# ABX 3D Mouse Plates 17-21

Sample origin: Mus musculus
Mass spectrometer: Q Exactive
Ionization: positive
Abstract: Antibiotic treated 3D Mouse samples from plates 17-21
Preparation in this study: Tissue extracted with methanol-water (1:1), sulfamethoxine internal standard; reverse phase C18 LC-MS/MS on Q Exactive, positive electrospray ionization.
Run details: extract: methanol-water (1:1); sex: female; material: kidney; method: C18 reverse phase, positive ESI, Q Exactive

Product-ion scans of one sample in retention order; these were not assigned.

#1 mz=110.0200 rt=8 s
(96.0094,0.09)
(90.9478,0.04)
(88.0044,0.06)
(87.0042,1.00)
(77.9989,0.15)
(72.9375,0.09)
(69.9343,0.14)

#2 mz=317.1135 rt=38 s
(317.1132,1.00)
(263.4068,0.04)
(257.0923,0.15)
(86.0966,0.04)
(82.1258,0.03)
(77.1500,0.03)
(59.5250,0.04)
(55.5360,0.03)

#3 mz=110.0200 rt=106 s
(96.0094,0.10)
(90.9477,0.05)
(88.0044,0.09)
(87.0041,1.00)
(81.0701,0.06)
(77.9990,0.15)
(72.9375,0.07)
(69.9343,0.11)

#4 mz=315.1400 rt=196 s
(243.0916,0.04)
(226.1108,0.03)
(226.0900,0.66)
(194.1180,0.12)
(180.0849,0.11)
(170.0272,1.00)
(138.0551,0.03)

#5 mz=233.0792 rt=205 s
(233.0785,1.00)
(176.9395,0.07)
(158.9279,0.08)
(145.1020,0.07)
(84.9600,0.11)

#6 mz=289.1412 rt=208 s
(289.1415,1.00)
(285.1997,0.05)
(245.1161,0.05)
(237.9097,0.06)
(220.9329,0.07)
(116.8492,0.05)
(90.9766,0.20)
(70.0656,0.04)

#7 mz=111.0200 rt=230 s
(98.0074,0.10)
(97.0096,0.42)
(96.0094,0.07)
(89.0020,0.23)
(88.9684,0.16)
(88.9525,0.20)
(88.0044,1.00)
(87.0042,0.82)
(77.9990,0.14)
(70.9582,0.43)
(70.9422,0.60)
(69.9343,0.24)
(56.9654,0.08)
(55.0547,0.08)

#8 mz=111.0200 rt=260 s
(98.0073,0.12)
(97.0095,0.53)
(96.0094,0.04)
(89.0020,0.24)
(88.9685,0.16)
(88.9524,0.16)
(88.0043,1.00)
(87.0041,0.68)
(77.9990,0.08)
(70.9582,0.39)
(70.9421,0.34)
(69.9343,0.18)
(55.9349,0.06)
(55.0547,0.04)

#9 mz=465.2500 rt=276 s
(465.2458,1.00)
(403.2465,0.21)
(352.8456,0.05)
(228.8438,0.06)
(177.0565,0.05)
(73.9061,0.05)
(54.0352,0.04)

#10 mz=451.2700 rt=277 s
(451.2677,1.00)
(219.7507,0.02)
(150.8511,0.02)
(141.9395,0.02)
(106.0724,0.02)
(100.9844,0.02)
(94.8671,0.02)

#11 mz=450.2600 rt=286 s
(450.2543,1.00)
(226.2191,0.10)
(142.8846,0.08)
(127.1364,0.08)
(116.8658,0.08)
(93.0593,0.08)

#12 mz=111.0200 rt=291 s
(98.0074,0.11)
(97.0097,0.48)
(96.0095,0.04)
(89.0020,0.26)
(88.9686,0.12)
(88.9525,0.11)
(88.0044,1.00)
(87.0042,0.52)
(77.9990,0.06)
(70.9582,0.34)
(70.9422,0.23)
(69.9344,0.16)
(55.9350,0.05)

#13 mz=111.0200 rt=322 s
(98.0074,0.10)
(97.0097,0.44)
(96.0094,0.09)
(89.0020,0.22)
(88.9685,0.09)
(88.9525,0.12)
(88.0044,1.00)
(87.0042,0.85)
(77.9990,0.13)
(72.9375,0.04)
(70.9583,0.30)
(70.9422,0.29)
(69.9344,0.13)
(55.9350,0.04)

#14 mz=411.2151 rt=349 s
(411.2145,1.00)
(351.2551,0.03)
(350.8428,0.02)
(201.0816,0.03)
(184.0735,0.12)
(106.0401,0.02)
(89.9328,0.02)

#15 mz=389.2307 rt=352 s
(389.2299,1.00)
(371.2198,0.03)
(250.1161,0.03)
(239.9577,0.02)
(239.1690,0.02)
(219.1017,0.02)
(184.0732,0.05)
(131.0852,0.02)
(114.9118,0.02)
(90.9348,0.02)
(65.0367,0.02)
(58.9080,0.02)
(56.9047,0.02)

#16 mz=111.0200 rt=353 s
(98.0074,0.09)
(97.0097,0.43)
(96.0095,0.07)
(89.0021,0.21)
(88.9686,0.09)
(88.9525,0.11)
(88.0044,1.00)
(87.0042,0.86)
(78.9992,0.04)
(77.9990,0.17)
(72.9375,0.04)
(70.9583,0.25)
(70.9422,0.25)
(69.9344,0.12)

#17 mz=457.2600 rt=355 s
(457.2572,1.00)
(184.0734,0.22)
(83.9677,0.05)
(58.9861,0.05)

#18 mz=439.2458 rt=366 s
(439.2463,1.00)
(382.7788,0.04)
(336.1784,0.04)
(300.7401,0.04)
(271.9121,0.04)
(184.0740,0.18)
(86.0969,0.04)

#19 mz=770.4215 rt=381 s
(587.3531,0.31)
(472.3095,0.08)
(394.8908,0.08)
(296.9651,0.10)
(275.2261,0.07)
(184.0734,1.00)
(146.9818,0.30)
(86.0967,0.90)
(68.9457,0.06)
(53.9975,0.05)

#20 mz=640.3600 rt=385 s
(581.2780,0.04)
(457.2927,0.17)
(372.8513,0.04)
(185.0768,0.09)
(184.0735,1.00)
(146.9818,0.16)
(124.9999,0.04)
(89.9641,0.04)
(86.0966,0.29)
(81.0337,0.05)

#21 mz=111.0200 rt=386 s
(98.0073,0.11)
(97.0096,0.42)
(96.0093,0.06)
(89.0020,0.22)
(88.9684,0.05)
(88.9525,0.07)
(88.0044,1.00)
(87.0042,0.91)
(77.9990,0.16)
(72.9375,0.03)
(70.9582,0.15)
(70.9422,0.18)
(69.9343,0.06)

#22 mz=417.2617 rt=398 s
(417.2617,1.00)
(361.7324,0.02)
(326.0974,0.02)
(317.2358,0.02)
(184.0735,0.16)
(168.1256,0.02)
(163.1859,0.02)
(86.0964,0.03)

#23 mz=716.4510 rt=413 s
(657.3715,0.06)
(533.3796,0.15)
(184.0734,1.00)
(146.9816,0.07)
(124.9999,0.05)
(104.1073,0.04)
(86.0966,0.26)

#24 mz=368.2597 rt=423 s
(368.2599,1.00)
(304.2606,0.15)
(248.2005,0.01)
(178.1183,0.01)
(168.7950,0.01)
(133.9703,0.01)
(122.0575,0.05)

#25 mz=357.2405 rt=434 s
(357.2410,1.00)
(341.2581,0.03)
(339.3467,0.03)
(338.3419,0.10)
(315.1055,0.03)
(184.0731,0.04)
(74.9124,0.02)
(53.9269,0.02)

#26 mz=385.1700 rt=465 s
(385.1678,1.00)
(223.0265,0.16)
(215.0212,0.17)
(211.0263,0.22)
(209.0101,0.17)
(203.0212,0.18)
(197.0102,0.14)
(189.0058,0.95)
(185.0109,0.17)
(174.9903,0.39)
(170.9949,0.24)
(143.0003,0.15)
(140.9842,0.27)
(131.0001,0.15)

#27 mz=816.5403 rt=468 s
(185.0768,0.14)
(184.0734,1.00)
(124.9998,0.03)
(86.0965,0.14)

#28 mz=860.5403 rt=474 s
(677.4730,0.06)
(184.0733,1.00)
(146.9819,0.14)
(86.0966,0.51)

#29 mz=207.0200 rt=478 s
(184.0016,0.13)
(165.9910,0.06)
(156.9909,0.03)
(133.9746,0.29)
(116.9724,0.04)
(115.9641,1.00)

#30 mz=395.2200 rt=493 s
(349.1887,0.41)
(331.1778,1.00)
(313.1669,0.41)
(203.0218,0.21)
(195.0677,0.17)
(189.0052,0.68)
(185.0108,0.26)
(177.0062,0.44)
(174.9902,0.64)
(173.0112,0.54)
(158.9953,0.32)
(145.0160,0.26)
(131.0004,0.12)
(116.9722,0.36)

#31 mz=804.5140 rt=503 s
(772.6140,0.04)
(758.5488,0.04)
(745.4332,0.07)
(622.4546,0.05)
(621.4487,0.22)
(564.9336,0.05)
(432.4118,0.04)
(335.0719,0.04)
(184.0736,1.00)
(146.9818,0.14)
(103.8991,0.04)
(91.9162,0.04)
(86.0965,0.52)
(81.0702,0.04)

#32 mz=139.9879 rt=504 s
(139.9879,0.03)
(116.9719,1.00)
(98.9614,0.08)
(74.0967,0.03)
(57.9353,0.17)

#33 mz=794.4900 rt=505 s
(765.2318,0.07)
(688.5266,0.07)
(640.8625,0.06)
(521.2913,0.06)
(454.1575,0.07)
(217.9627,0.05)
(188.1395,0.06)
(186.0779,0.12)
(185.0763,0.23)
(184.0731,1.00)
(86.0966,0.12)
(61.9162,0.05)

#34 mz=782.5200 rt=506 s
(362.7642,0.03)
(306.1919,0.04)
(237.8038,0.03)
(215.0087,0.03)
(184.0733,1.00)
(146.9816,0.20)
(124.9995,0.03)
(86.0966,0.19)

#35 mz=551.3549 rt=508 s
(551.3564,1.00)
(341.1206,0.27)
(308.7982,0.24)
(226.9164,0.23)
(211.0577,0.50)
(66.9920,0.20)
(60.0626,0.18)

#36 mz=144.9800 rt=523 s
(144.9821,0.04)
(121.9661,1.00)
(103.9556,0.12)
(62.9294,0.19)

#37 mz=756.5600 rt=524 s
(184.0734,1.00)
(146.9821,0.11)
(125.0000,0.04)
(86.0966,0.15)

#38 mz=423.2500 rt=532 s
(377.2189,0.67)
(359.2091,1.00)
(341.1974,0.41)
(203.0214,0.30)
(191.0212,0.18)
(189.0056,0.78)
(187.0266,0.25)
(181.0527,0.20)
(177.0059,0.42)
(174.9902,0.55)
(173.0108,0.41)
(158.9952,0.20)
(145.0159,0.20)
(116.9719,0.18)

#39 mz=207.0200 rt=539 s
(184.0017,0.13)
(165.9910,0.07)
(133.9747,0.29)
(116.9724,0.05)
(115.9642,1.00)
(113.9639,0.04)

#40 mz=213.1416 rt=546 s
(213.1420,0.76)
(197.1109,0.08)
(195.1311,0.09)
(149.9406,1.00)
(148.9444,0.04)
(145.0430,0.18)
(131.9300,0.43)
(130.9333,0.07)
(129.0477,0.17)
(121.9568,0.19)
(119.9838,0.04)
(88.0755,0.04)
(75.0446,0.03)
(59.0494,0.03)

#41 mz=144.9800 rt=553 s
(144.9822,0.04)
(121.9662,1.00)
(103.9556,0.10)
(62.9295,0.17)

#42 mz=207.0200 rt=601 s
(200.1150,0.04)
(196.8165,0.04)
(184.0016,0.16)
(165.9917,0.16)
(133.9748,0.25)
(115.9641,1.00)
(83.9215,0.04)
(61.9041,0.04)
(60.9432,0.04)

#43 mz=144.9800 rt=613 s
(121.9662,1.00)
(103.9558,0.11)
(62.9295,0.16)

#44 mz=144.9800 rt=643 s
(144.9822,0.04)
(121.9662,1.00)
(103.9557,0.12)
(62.9295,0.18)

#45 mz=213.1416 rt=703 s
(213.1420,1.00)
(197.1104,0.08)
(195.1315,0.13)
(145.0432,0.29)
(129.0478,0.19)
(76.0837,0.03)
(60.0451,0.03)
